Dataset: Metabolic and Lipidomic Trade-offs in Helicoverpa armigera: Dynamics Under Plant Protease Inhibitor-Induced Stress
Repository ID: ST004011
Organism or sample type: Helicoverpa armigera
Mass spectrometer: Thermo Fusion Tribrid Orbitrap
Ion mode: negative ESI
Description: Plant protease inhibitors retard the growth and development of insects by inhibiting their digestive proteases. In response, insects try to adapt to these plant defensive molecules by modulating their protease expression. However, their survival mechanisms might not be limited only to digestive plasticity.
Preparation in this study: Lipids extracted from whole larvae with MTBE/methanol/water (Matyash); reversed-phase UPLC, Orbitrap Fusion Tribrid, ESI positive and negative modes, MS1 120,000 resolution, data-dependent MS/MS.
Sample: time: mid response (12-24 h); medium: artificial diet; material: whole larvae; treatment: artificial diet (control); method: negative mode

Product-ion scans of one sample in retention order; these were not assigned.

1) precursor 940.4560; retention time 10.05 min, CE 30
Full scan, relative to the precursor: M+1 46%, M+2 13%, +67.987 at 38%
90.0944 14
112.9859 18
138.9305 13
230.7790 13
277.2169 100
279.2341 55
390.3378 15
391.0858 16
406.6933 18
423.1686 12
450.2526 13
736.4964 31
883.2313 14

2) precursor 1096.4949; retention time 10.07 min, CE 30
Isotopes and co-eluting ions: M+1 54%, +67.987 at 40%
87.1090 7
112.9855 100
137.1773 9
180.9727 15
222.0056 7
407.0244 7
407.0585 13
407.0878 9
476.8148 7
544.4031 9
673.5883 7
774.3336 10
961.8701 8
1025.2716 8

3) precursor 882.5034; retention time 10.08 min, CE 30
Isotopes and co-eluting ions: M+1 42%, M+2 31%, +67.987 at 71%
102.9568 100
109.0183 12
179.1902 13
277.2167 15
279.2328 62
289.3571 14
380.1374 15
552.8911 16
746.5061 21

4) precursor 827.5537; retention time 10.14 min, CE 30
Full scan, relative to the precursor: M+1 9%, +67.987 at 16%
107.8546 10
112.9856 17
186.1535 11
248.3027 11
277.2173 86
278.2206 91
279.2328 92
280.2375 100
281.2397 34
288.1891 12
292.0900 11
428.9601 13
498.0879 13
569.7532 14
622.0380 11
648.6211 11
767.5381 13
769.8497 11

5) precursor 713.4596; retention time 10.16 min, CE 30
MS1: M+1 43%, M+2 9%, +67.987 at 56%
81.9978 6
83.0712 6
84.0404 6
100.0397 6
112.9855 100
115.8788 6
166.9111 6
212.1770 7
253.2173 66
254.2210 35
277.2177 17
279.2331 75
280.0442 6
280.2364 40
281.2488 67
290.3524 6
295.2275 87
297.2446 18
311.0440 6
313.2397 8
335.2212 14
407.1898 8
407.3437 7
574.7391 7
577.4823 33
599.4656 58
645.4714 8
701.4932 7

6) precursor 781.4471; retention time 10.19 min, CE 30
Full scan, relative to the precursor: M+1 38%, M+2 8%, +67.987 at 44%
97.9566 11
112.9854 100
189.1780 10
253.2178 45
254.2207 23
279.2331 74
280.2377 37
281.2489 59
295.2284 68
297.2449 13
348.4115 12
349.2330 11
357.1748 13
382.7833 10
451.1157 11
577.4857 20
599.4659 56
635.2463 11
637.7905 11
704.9592 15
710.1099 14
761.6525 12

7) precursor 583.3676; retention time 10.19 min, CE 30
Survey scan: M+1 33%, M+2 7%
98.9095 3
174.9556 5
189.2424 3
367.3581 34
506.0621 3
583.3675 100

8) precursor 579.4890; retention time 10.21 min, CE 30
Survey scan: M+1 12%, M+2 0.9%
171.1023 9
277.2180 9
278.2211 15
279.2332 6
280.2365 12
281.2493 70
282.2521 100
283.2551 51
295.2278 42
296.2314 66
297.2326 38
298.2474 9
299.2497 4
313.2388 7
314.2418 15
315.2445 6
579.4939 6

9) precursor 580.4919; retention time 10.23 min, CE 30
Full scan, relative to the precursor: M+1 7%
143.8755 13
145.9554 11
148.8129 13
148.8204 25
148.8313 54
148.8412 41
148.8504 26
148.8596 18
195.1710 13
278.2216 14
281.2499 62
282.2527 100
283.2554 84
284.2584 39
295.2281 27
296.2311 69
297.2352 72
298.2359 21
398.2390 12
402.6996 12
418.2122 12

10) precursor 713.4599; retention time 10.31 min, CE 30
112.9854 16
140.0118 10
196.0380 7
253.2173 27
254.2209 20
255.2332 40
256.2366 24
277.2174 100
278.2209 83
279.2331 49
280.2365 41
281.2488 14
295.2280 16
577.4833 5
599.4658 8
645.5018 11

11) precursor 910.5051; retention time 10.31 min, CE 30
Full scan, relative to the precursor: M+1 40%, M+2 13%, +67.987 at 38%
87.0129 6
112.9856 100
217.8206 6
332.6786 7
345.2964 7
364.4426 7
465.8508 8
476.6787 8
509.0338 7
512.9458 6
512.9904 7
541.9097 7
656.3800 9
693.8438 8

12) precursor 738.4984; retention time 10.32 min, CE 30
279.2331 100

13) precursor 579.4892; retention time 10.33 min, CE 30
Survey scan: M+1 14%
171.1025 14
172.1065 6
277.2173 9
278.2209 17
279.2224 9
280.2366 6
281.2490 78
282.2521 100
283.2551 56
295.2280 43
296.2315 66
297.2321 39
298.2471 4
313.2387 9
314.2425 15
315.2432 8
579.4938 7

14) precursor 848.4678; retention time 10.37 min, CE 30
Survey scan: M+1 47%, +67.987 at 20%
241.0121 7
255.2334 30
269.2490 5
277.2174 100
279.2332 10
452.2785 7
712.4927 30

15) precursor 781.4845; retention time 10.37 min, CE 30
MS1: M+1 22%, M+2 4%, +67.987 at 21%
255.2330 39
256.2363 26
277.2174 100
278.2207 86
279.2333 4
452.2787 5
453.2814 6
713.4965 16

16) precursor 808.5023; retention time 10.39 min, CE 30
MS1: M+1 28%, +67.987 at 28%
152.9955 5
279.2330 100
280.2365 99
281.2393 34
283.2641 8
478.2855 4
740.5159 12

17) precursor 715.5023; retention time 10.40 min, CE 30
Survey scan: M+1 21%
140.0117 5
255.2333 34
256.2364 36
257.2398 24
258.2422 7
277.2174 61
278.2208 100
279.2229 59
280.2257 20
715.5010 5

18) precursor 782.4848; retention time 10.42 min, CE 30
152.9956 13
216.9812 7
217.8762 7
255.2326 14
256.2360 11
277.2174 59
278.2201 41
279.2338 100
281.2487 66
409.8416 11
455.9637 7
520.3007 9
646.1902 7
689.8854 8
714.5026 8

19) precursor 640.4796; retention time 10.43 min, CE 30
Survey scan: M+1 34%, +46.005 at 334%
124.0908 87
153.8994 79
158.1639 84
168.8723 77
221.0197 91
231.7757 91
269.1083 77
300.0173 88
330.6695 82
333.3163 85
406.1494 100
500.7834 83
519.1052 87

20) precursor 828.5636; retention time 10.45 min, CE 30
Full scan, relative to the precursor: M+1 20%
279.2333 100
280.2365 100
281.2393 36
505.3134 4
768.5467 10

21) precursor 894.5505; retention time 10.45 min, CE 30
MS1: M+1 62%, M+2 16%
112.9854 100
279.2330 8

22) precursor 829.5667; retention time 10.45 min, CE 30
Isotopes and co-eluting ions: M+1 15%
279.2331 78
280.2365 100
281.2393 60
282.2421 15
769.5491 10

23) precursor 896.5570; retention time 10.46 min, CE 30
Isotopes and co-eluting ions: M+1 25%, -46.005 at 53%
112.9855 100
113.9887 7
114.9897 5
279.2337 5

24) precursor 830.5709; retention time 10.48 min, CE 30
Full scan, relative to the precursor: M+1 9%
279.2330 72
280.2365 100
281.2392 71
282.2421 30
283.2445 7
770.5536 9

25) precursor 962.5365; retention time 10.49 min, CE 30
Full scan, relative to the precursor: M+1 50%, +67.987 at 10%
112.9855 100
279.2333 5
505.4686 5

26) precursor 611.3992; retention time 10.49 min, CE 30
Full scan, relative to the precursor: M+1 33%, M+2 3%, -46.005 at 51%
79.9571 2
395.3896 29
611.3990 100

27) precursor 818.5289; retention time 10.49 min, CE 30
279.2331 100
280.2363 14
766.5402 6

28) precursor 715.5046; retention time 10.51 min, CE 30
110.9204 5
127.0511 7
140.0117 5
166.9964 4
255.2325 25
256.2365 37
257.2392 17
271.2827 4
277.2174 60
278.2209 100
279.2233 63
280.2273 15
286.8664 5
385.8983 5
405.2769 5
416.7739 5
523.0323 5
579.1409 5
645.7383 5
715.5013 6

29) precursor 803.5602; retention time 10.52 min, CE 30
103.0210 10
113.0231 10
114.0526 11
168.0430 13
232.9129 11
235.1904 10
254.2215 16
255.2343 30
256.2376 31
257.2396 14
277.2172 59
278.2210 100
279.2225 19
279.2354 21
280.2376 43
281.2397 13
406.2805 11
743.5338 14

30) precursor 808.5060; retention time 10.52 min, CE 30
106.9162 6
112.0453 6
148.8082 6
148.8182 13
148.8285 26
148.8391 24
148.8494 16
148.8588 6
277.2177 23
278.2204 18
279.2334 99
280.2365 100
281.2382 36
283.2649 27
337.3798 7
419.2576 10
436.8326 7
701.1442 8
728.7090 7
740.5146 17
754.3992 8
